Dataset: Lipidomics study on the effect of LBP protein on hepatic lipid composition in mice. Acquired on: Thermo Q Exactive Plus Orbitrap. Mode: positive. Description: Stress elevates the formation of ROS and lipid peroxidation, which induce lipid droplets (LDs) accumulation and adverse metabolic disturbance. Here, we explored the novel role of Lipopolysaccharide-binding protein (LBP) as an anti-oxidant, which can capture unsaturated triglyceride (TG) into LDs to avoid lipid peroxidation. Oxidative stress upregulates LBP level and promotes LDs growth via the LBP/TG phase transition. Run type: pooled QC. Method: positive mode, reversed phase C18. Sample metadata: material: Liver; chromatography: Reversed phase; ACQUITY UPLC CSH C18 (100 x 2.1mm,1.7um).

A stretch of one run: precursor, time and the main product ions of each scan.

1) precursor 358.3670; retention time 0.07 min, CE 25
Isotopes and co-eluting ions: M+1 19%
M/Z = 301.2181; 358.3671
height = 3; 100

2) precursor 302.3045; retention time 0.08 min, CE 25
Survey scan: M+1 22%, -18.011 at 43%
M/Z = 110.9390; 302.3037
height = 3; 100

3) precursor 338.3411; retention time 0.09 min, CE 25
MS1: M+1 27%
M/Z = 76.0436; 78.8908; 81.0699; 83.0858; 88.1124; 95.0856; 97.1015; 111.0804; 301.2365; 320.0584; 338.3399
height = 23; 21; 26; 33; 34; 46; 38; 25; 59; 23; 100

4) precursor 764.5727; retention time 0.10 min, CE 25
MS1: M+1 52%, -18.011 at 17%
M/Z = 102.1279; 274.8961; 301.2263; 306.8230; 324.3428; 497.9013; 525.1040; 625.5500
height = 100; 7; 24; 6; 6; 7; 6; 6

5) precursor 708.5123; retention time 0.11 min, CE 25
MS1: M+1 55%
M/Z = 118.8636; 230.9017; 289.1595; 392.9049; 495.2616; 505.8032; 549.2172; 551.3247; 607.3921; 613.6978; 663.4539
height = 17; 18; 14; 15; 83; 15; 14; 100; 79; 15; 52

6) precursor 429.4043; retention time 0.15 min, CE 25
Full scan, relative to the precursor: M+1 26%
M/Z = 82.5708; 108.6634; 110.6229; 119.3874; 150.3767; 338.3402; 359.0308
height = 38; 38; 42; 38; 39; 100; 49

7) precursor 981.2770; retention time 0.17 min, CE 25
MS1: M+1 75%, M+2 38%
M/Z = 299.0620; 359.0303; 468.2671; 845.4940; 930.1970; 955.6648
height = 90; 100; 69; 76; 82; 75

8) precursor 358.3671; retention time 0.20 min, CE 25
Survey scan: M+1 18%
M/Z = 301.2350; 358.3669
height = 8; 100

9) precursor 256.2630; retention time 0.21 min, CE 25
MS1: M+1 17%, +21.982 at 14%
M/Z = 232.9281; 250.9393; 256.2632
height = 10; 7; 100

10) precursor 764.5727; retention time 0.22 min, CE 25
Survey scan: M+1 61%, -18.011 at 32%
M/Z = 102.1280; 124.9511; 228.7840; 301.2278
height = 100; 5; 11; 8

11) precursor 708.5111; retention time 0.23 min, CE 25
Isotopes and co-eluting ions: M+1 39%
M/Z = 183.7936; 249.9659; 301.2268; 495.2641; 551.3242; 607.3906; 663.4501
height = 18; 18; 66; 60; 100; 88; 73

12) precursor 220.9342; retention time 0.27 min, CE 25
M/Z = 80.0288; 90.9769; 119.8406; 161.1333; 203.1049
height = 5; 100; 5; 8; 7

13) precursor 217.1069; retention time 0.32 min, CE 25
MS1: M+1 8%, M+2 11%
M/Z = 80.9485; 83.0494; 89.0603; 101.0599; 111.0440; 129.0543; 135.1175; 147.1187; 155.0700; 157.0997; 173.0806; 199.0962; 217.1052
height = 3; 3; 3; 5; 26; 6; 3; 3; 47; 4; 43; 8; 100

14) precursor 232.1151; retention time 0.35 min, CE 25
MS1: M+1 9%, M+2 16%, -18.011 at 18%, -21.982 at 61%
M/Z = 107.0569; 232.1151
height = 2; 100

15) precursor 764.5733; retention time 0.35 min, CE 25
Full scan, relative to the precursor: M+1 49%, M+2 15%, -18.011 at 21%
M/Z = 100.0414; 102.1280; 135.1205; 301.2345
height = 5; 100; 6; 14

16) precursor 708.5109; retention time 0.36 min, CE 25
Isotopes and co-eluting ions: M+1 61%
M/Z = 83.9076; 227.2321; 301.2325; 348.9843; 495.2646; 551.3237; 607.3950; 629.7853; 663.4477
height = 14; 41; 26; 15; 62; 91; 100; 16; 55

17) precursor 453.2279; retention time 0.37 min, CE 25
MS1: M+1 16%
M/Z = 95.0855; 102.1279; 435.3303
height = 8; 100; 7

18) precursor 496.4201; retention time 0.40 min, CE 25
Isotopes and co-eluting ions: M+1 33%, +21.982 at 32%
M/Z = 77.9900; 89.0604; 99.9544; 104.1073; 133.0858; 144.9153; 169.1902; 184.0734; 229.1042; 234.1833; 283.1754
height = 42; 64; 31; 76; 100; 35; 33; 87; 68; 37; 91

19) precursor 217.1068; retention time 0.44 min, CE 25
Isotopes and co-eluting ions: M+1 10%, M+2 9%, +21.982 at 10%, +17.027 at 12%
M/Z = 76.9134; 80.9483; 83.0492; 89.0233; 89.0601; 101.0598; 111.0442; 129.0544; 147.1163; 155.0701; 161.1319; 173.0805; 199.0959; 217.1052
height = 3; 5; 3; 3; 4; 4; 25; 9; 3; 42; 2; 49; 6; 100

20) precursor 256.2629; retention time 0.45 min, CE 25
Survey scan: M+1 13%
M/Z = 227.8441; 227.8653; 232.9273; 250.9392; 256.2630
height = 5; 5; 11; 7; 100

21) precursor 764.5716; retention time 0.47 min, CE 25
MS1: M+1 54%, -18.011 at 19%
M/Z = 102.1278; 144.9078; 168.0578; 514.7206; 623.5043; 676.3947
height = 100; 6; 6; 7; 6; 6

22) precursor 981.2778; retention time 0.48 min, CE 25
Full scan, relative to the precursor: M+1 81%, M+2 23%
M/Z = 197.2283; 239.0948; 299.0620; 327.2881; 355.0697; 359.0300; 419.0349; 425.9982; 477.7015; 554.8668; 822.4348
height = 58; 100; 72; 68; 86; 74; 66; 66; 65; 69; 64

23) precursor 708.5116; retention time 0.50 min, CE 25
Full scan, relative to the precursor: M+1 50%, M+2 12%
M/Z = 147.1055; 318.8677; 487.1545; 495.2676; 551.3273; 607.3881; 663.4483
height = 16; 17; 17; 70; 86; 100; 74

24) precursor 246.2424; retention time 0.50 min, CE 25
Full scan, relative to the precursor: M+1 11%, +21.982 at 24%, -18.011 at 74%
M/Z = 144.9088; 246.2423
height = 4; 100

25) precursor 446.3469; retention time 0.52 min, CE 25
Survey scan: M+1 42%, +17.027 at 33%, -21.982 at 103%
M/Z = 85.9722; 212.2520; 363.3672; 411.3092
height = 67; 67; 69; 100

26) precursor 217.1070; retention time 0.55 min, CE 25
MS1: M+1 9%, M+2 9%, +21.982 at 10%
M/Z = 80.9482; 89.0600; 111.0440; 129.0544; 133.1009; 143.0701; 155.0700; 161.1332; 173.0807; 199.0959; 207.1652; 217.1053
height = 5; 3; 24; 8; 4; 3; 44; 3; 53; 8; 3; 100

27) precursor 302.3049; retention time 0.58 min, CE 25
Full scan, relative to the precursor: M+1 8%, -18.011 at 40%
M/Z = 100.9334; 302.3040
height = 3; 100

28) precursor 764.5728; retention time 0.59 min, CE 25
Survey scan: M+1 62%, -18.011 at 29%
M/Z = 81.8979; 102.1279; 227.1374; 301.2149; 324.0435; 491.4976; 689.2020
height = 6; 100; 18; 12; 8; 6; 7

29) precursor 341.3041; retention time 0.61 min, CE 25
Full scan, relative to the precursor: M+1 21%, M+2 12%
M/Z = 83.0859; 85.0548; 93.1297; 95.0862; 109.1011; 111.0951; 203.8379; 238.9089; 299.2562; 301.2487; 341.3083
height = 23; 22; 25; 25; 24; 19; 22; 28; 34; 39; 100

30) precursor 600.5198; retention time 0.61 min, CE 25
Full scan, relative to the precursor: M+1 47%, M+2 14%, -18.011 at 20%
M/Z = 89.0596; 133.0859; 261.9586; 301.2450; 313.2726; 495.8869; 565.4756
height = 68; 46; 32; 72; 100; 36; 57

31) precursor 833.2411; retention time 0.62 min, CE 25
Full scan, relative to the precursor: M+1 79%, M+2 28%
M/Z = 80.0920; 110.9402; 128.1619; 167.0562; 229.1152; 239.0967; 272.2876; 299.0606; 328.3683; 355.0688; 356.0710; 360.0237
height = 25; 38; 30; 32; 62; 48; 28; 65; 30; 98; 100; 30

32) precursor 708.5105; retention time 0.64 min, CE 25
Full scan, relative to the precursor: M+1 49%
M/Z = 110.9420; 113.0402; 228.8005; 430.6964; 495.2632; 551.3309; 555.4977; 607.3855; 663.4501
height = 16; 17; 29; 18; 100; 93; 18; 90; 58

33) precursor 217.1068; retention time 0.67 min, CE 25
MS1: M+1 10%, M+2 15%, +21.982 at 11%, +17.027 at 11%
M/Z = 80.9480; 89.0601; 90.9760; 101.0599; 111.0443; 129.0545; 133.1007; 155.0701; 173.0805; 174.2220; 199.0956; 217.1052
height = 5; 3; 3; 6; 26; 9; 3; 44; 54; 2; 6; 100

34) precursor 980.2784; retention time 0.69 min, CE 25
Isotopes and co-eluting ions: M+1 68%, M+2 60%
M/Z = 164.1017; 239.0952; 299.0600; 355.0667; 359.0268; 722.0858; 906.4351
height = 27; 36; 100; 62; 33; 34; 29

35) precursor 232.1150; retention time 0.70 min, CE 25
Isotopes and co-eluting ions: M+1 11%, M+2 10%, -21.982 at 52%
M/Z = 173.0814; 232.1146
height = 3; 100

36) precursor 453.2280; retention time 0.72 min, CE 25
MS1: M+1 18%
M/Z = 102.1280; 182.0881; 189.1046; 274.0750; 436.9174
height = 100; 3; 3; 3; 4

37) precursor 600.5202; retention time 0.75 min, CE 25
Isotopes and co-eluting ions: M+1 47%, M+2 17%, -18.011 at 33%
M/Z = 89.0600; 133.0860; 177.1135; 276.8623; 301.2322; 313.2718; 369.8268; 385.6879; 497.7456; 565.4814
height = 92; 100; 41; 37; 83; 68; 41; 40; 42; 56

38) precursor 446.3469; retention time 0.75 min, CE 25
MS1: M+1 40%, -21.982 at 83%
M/Z = 115.1491; 148.1344; 227.1847; 227.2088; 259.7317; 301.2159; 411.3107
height = 39; 39; 35; 100; 37; 71; 49

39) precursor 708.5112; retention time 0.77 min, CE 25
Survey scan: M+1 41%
M/Z = 99.9416; 114.9864; 228.8065; 301.2415; 417.2792; 495.2651; 551.3265; 607.3903; 663.4547
height = 17; 15; 25; 20; 15; 70; 100; 87; 69

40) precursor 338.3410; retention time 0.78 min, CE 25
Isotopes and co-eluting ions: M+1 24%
M/Z = 77.9999; 79.0332; 88.1124; 95.0858; 97.1015; 127.0908; 225.2401; 301.2165; 303.3034; 321.3138; 338.3402
height = 31; 25; 64; 27; 27; 30; 29; 93; 42; 63; 100

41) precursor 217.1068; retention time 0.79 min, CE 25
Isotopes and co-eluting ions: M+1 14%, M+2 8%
M/Z = 80.9481; 89.0598; 100.9785; 101.0595; 111.0441; 121.1019; 129.0549; 143.0701; 155.0700; 159.1157; 161.1327; 173.0806; 199.0955; 217.1053
height = 4; 5; 3; 4; 29; 3; 11; 4; 60; 3; 4; 60; 6; 100

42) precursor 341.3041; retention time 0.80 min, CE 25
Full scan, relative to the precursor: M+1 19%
M/Z = 80.9482; 83.0860; 108.0317; 109.1010; 121.1006; 181.1140; 263.2360; 341.3031
height = 35; 38; 35; 46; 34; 34; 30; 100

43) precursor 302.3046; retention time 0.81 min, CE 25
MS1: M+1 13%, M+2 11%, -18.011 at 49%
M/Z = 211.0287; 231.0065; 280.8724; 302.3040
height = 3; 4; 3; 100

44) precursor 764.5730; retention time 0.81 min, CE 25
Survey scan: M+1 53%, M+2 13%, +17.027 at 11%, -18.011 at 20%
M/Z = 102.1279; 110.9398; 117.0789; 131.8757; 227.8408; 301.2278
height = 100; 8; 7; 7; 15; 12

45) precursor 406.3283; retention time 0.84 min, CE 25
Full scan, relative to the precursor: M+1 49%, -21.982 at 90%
M/Z = 100.8908; 102.8984; 252.8151; 301.2290; 354.4204; 360.3223; 406.3291
height = 17; 20; 18; 58; 20; 97; 100

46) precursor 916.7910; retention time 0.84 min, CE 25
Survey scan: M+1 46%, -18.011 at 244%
M/Z = 155.8434; 226.8582; 226.8808; 301.2123; 457.0913; 530.4454
height = 42; 100; 47; 72; 45; 50

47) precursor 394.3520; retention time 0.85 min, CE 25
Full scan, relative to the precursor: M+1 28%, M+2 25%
M/Z = 77.9546; 89.0597; 94.0345; 149.0558; 195.1222; 230.8140; 394.3462
height = 37; 34; 32; 35; 46; 35; 100

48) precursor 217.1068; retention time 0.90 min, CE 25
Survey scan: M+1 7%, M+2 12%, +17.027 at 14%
M/Z = 83.0495; 85.0653; 89.0599; 95.0856; 101.0599; 110.9417; 111.0440; 129.0543; 143.0694; 155.0699; 157.1002; 173.0805; 199.0950; 217.1055
height = 10; 5; 10; 4; 7; 4; 40; 15; 5; 90; 4; 100; 8; 89

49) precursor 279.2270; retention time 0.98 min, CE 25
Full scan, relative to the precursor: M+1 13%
M/Z = 102.0916; 149.0230; 162.1122; 162.1484
height = 24; 2; 22; 100

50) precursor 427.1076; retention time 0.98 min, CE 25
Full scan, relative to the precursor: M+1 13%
M/Z = 118.0863; 159.0274; 291.0692; 302.0290
height = 33; 100; 70; 2

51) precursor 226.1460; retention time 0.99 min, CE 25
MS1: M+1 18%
M/Z = 112.0507; 183.0915; 184.0949; 211.1226; 226.1457
height = 1; 2; 1; 47; 100

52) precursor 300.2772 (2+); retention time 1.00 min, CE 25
M/Z = 85.0284; 89.0601; 120.0436; 133.0857; 138.0547; 140.1430; 169.1342; 177.1120; 183.1488; 187.1074; 195.1219; 197.1278; 239.1480; 263.7342; 283.1741; 300.2769; 321.2756; 347.2889; 348.2879; 460.4118; 461.4130; 486.4279
height = 3; 32; 3; 35; 3; 53; 11; 14; 4; 4; 3; 6; 3; 15; 41; 100; 7; 5; 9; 62; 14; 24

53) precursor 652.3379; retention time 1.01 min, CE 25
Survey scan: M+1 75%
M/Z = 86.0966; 89.0600; 126.0218; 133.0857; 137.0455; 168.0481; 177.1117; 184.0735; 185.9591; 289.2163; 294.7922; 301.2057; 313.9236; 319.2387; 337.2512; 462.2664; 480.2761; 527.1544; 576.2314; 592.2052; 652.3333
height = 4; 17; 6; 16; 100; 4; 5; 6; 5; 5; 4; 4; 4; 8; 24; 84; 13; 13; 10; 4; 16

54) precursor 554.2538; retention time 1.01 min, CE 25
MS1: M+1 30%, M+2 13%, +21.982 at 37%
M/Z = 87.0554; 140.0678; 163.9775; 174.0581; 184.0728; 185.9591; 201.9332; 226.7735; 288.1009; 301.2221; 393.2188; 411.2286; 429.2393; 500.2225; 518.2328; 536.2431; 554.2525
height = 2; 2; 32; 2; 2; 3; 2; 1; 2; 1; 2; 25; 46; 36; 60; 64; 100

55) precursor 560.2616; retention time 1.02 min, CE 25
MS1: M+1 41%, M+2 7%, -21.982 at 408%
M/Z = 140.0580; 140.0714; 560.2601
height = 1; 1; 100

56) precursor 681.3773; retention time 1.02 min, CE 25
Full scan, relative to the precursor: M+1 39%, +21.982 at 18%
M/Z = 120.0809; 126.0218; 166.0860; 226.9295; 227.1428; 319.2407; 337.2521; 462.2667; 464.2816; 480.2766; 495.2663; 496.2685; 498.2810; 538.2410; 552.3321; 556.2537; 608.3886; 664.4556
height = 20; 7; 40; 2; 4; 8; 31; 100; 2; 18; 3; 4; 2; 2; 4; 7; 4; 2

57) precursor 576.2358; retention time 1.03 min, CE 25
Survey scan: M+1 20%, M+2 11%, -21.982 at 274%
M/Z = 86.0968; 104.1073; 144.0517; 144.0666; 184.0732; 287.1415; 356.1621; 576.2339
height = 1; 1; 1; 1; 1; 1; 1; 100

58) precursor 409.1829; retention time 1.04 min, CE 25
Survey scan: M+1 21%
M/Z = 118.0861; 136.0768; 140.0678; 185.9578; 193.9691; 194.0222; 201.9328; 203.9305; 210.0467; 226.9708; 226.9928; 301.2205; 409.1816
height = 4; 1; 1; 2; 1; 2; 3; 2; 1; 2; 1; 2; 100

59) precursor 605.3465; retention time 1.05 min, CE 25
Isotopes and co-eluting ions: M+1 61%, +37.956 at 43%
M/Z = 90.0552; 104.1067; 110.9503; 126.0218; 184.0729; 185.0772; 185.9595; 226.1183; 319.2404; 332.9552; 337.2520; 341.1798; 462.2660; 480.2742; 498.2856
height = 5; 3; 4; 10; 7; 4; 10; 6; 9; 8; 30; 8; 100; 24; 6

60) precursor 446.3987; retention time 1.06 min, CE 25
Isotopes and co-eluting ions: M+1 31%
M/Z = 428.3933; 446.3999
height = 1; 100

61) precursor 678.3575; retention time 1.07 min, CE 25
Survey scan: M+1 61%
M/Z = 184.0728; 201.9332; 226.0241; 560.2629; 565.3342; 592.2040; 594.2136; 678.3572
height = 2; 2; 1; 1; 2; 1; 3; 100

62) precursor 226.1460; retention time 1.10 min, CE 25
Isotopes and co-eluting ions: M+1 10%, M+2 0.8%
M/Z = 183.0911; 184.0948; 211.1225; 226.1453
height = 2; 3; 41; 100

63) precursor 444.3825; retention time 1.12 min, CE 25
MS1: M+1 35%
M/Z = 111.0912; 111.1009; 426.3716; 444.3844
height = 2; 1; 1; 100
